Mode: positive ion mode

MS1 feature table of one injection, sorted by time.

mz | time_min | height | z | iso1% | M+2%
101.008 | 14.94 | 1.6e1 | - | - | -
140.957 | 14.94 | 1.2e1 | - | - | -
575.497 | 14.95 | 3.3e1 | - | - | -
456.459 | 14.95 | 2.5e1 | - | - | -
154.961 | 14.95 | 2.1e1 | - | - | -
471.469 | 14.95 | 1.7e1 | - | - | -
467.452 | 14.95 | 1.4e1 | - | - | -
568.567 | 14.96 | 6.8e1 | - | - | -
551.535 | 14.96 | 3.7e1 | - | - | -
655.608 | 14.96 | 1.6e1 | - | - | -
566.567 | 14.97 | 7.2e1 | - | - | -
101.074 | 14.97 | 7.1e1 | - | - | -
530.448 | 14.97 | 2.8e1 | - | - | -
684.705 | 14.97 | 1.6e1 | - | - | -
172.985 | 14.97 | 1.3e1 | - | - | -
536.520 | 14.98 | 1.0e2 | - | - | -
522.505 | 14.98 | 9.7e1 | - | - | -
645.591 | 14.98 | 2.4e1 | - | - | -
576.556 | 14.98 | 7.6e1 | - | - | -
518.463 | 14.98 | 5.1e1 | - | - | -
603.616 | 14.98 | 1.9e1 | - | - | -
545.473 | 14.98 | 1.6e1 | - | - | -
544.481 | 14.99 | 3.4e1 | - | - | -
494.473 | 15.00 | 7.2e1 | - | - | -
512.514 | 15.00 | 6.8e1 | - | - | -
141.963 | 15.01 | 9.9e1 | - | - | -
574.532 | 15.01 | 5.6e1 | - | - | -
512.493 | 15.01 | 5.2e1 | - | - | -
102.091 | 15.01 | 2.2e1 | - | - | -
643.545 | 15.01 | 1.6e1 | - | - | -
284.917 | 15.02 | 6.7e1 | - | - | -
609.605 | 15.02 | 3.0e1 | - | - | -
578.559 | 15.03 | 8.8e1 | - | - | -
145.962 | 15.03 | 5.8e1 | - | - | -
554.588 | 15.03 | 5.7e1 | - | - | -
556.548 | 15.03 | 4.7e1 | - | - | -
521.497 | 15.03 | 3.4e1 | - | - | -
612.667 | 15.03 | 1.5e1 | - | - | -
594.583 | 15.04 | 7.0e1 | - | - | -
674.655 | 15.04 | 4.4e1 | - | - | -
496.487 | 15.04 | 8.1e1 | - | - | -
662.652 | 15.04 | 5.3e1 | - | - | -
589.537 | 15.04 | 3.1e1 | - | - | -
638.716 | 15.04 | 2.4e1 | - | - | -
708.699 | 15.04 | 1.8e1 | - | - | -
576.549 | 15.05 | 8.5e1 | - | - | -
607.599 | 15.05 | 5.1e1 | - | - | -
623.626 | 15.05 | 3.4e1 | - | - | -
465.414 | 15.05 | 1.6e1 | - | - | -
620.609 | 15.06 | 8.5e1 | - | - | -
552.538 | 15.08 | 9.9e1 | - | - | -
736.479 | 15.08 | 6.8e1 | - | - | -
476.403 | 15.08 | 1.8e1 | - | - | -
606.587 | 15.09 | 9.1e1 | - | - | -
508.477 | 15.09 | 8.4e1 | - | - | -
601.546 | 15.09 | 3.0e1 | - | - | -
519.481 | 15.09 | 2.4e1 | - | - | -
510.499 | 15.09 | 9.5e1 | - | - | -
580.586 | 15.09 | 8.6e1 | - | - | -
636.637 | 15.09 | 6.7e1 | - | - | -
510.509 | 15.10 | 1.0e2 | - | - | -
578.569 | 15.10 | 1.0e2 | - | - | -
644.597 | 15.10 | 4.1e1 | - | - | -
582.569 | 15.11 | 6.5e1 | - | - | -
667.677 | 15.11 | 2.4e1 | - | - | -
480.458 | 15.12 | 6.6e1 | - | - | -
468.457 | 15.12 | 4.5e1 | - | - | -
496.484 | 15.13 | 1.0e2 | - | - | -
592.584 | 15.13 | 1.0e2 | - | - | -
532.484 | 15.13 | 7.6e1 | - | - | -
482.468 | 15.13 | 7.3e1 | - | - | -
224.986 | 15.13 | 5.3e1 | - | - | -
541.556 | 15.13 | 4.3e1 | - | - | -
631.636 | 15.13 | 2.4e1 | - | - | -
505.450 | 15.14 | 1.7e1 | - | - | -
115.964 | 15.14 | 2.5e1 | - | - | -
590.551 | 15.15 | 8.1e1 | - | - | -
503.418 | 15.15 | 1.3e1 | - | - | -
540.548 | 15.16 | 8.4e1 | - | - | -
596.597 | 15.16 | 7.9e1 | - | - | -
144.984 | 15.16 | 7.2e1 | - | - | -
523.515 | 15.16 | 5.1e1 | - | - | -
101.510 | 15.16 | 4.1e1 | - | - | -
594.599 | 15.17 | 9.7e1 | - | - | -
602.560 | 15.17 | 6.3e1 | - | - | -
637.640 | 15.17 | 4.1e1 | - | - | -
140.997 | 15.18 | 9.6e1 | - | - | -
354.928 | 15.18 | 2.8e1 | - | - | -
608.606 | 15.19 | 9.2e1 | - | - | -
243.890 | 15.19 | 4.9e1 | - | - | -
607.625 | 15.19 | 4.1e1 | - | - | -
603.535 | 15.19 | 4.0e1 | - | - | -
678.691 | 15.19 | 3.8e1 | - | - | -
114.018 | 15.19 | 3.4e1 | - | - | -
300.887 | 15.19 | 1.4e1 | - | - | -
520.495 | 15.20 | 9.3e1 | - | - | -
634.626 | 15.20 | 8.5e1 | 1 | 55 | -
642.589 | 15.20 | 4.7e1 | - | - | -
466.425 | 15.20 | 2.9e1 | - | - | -
241.883 | 15.20 | 2.3e1 | - | - | -
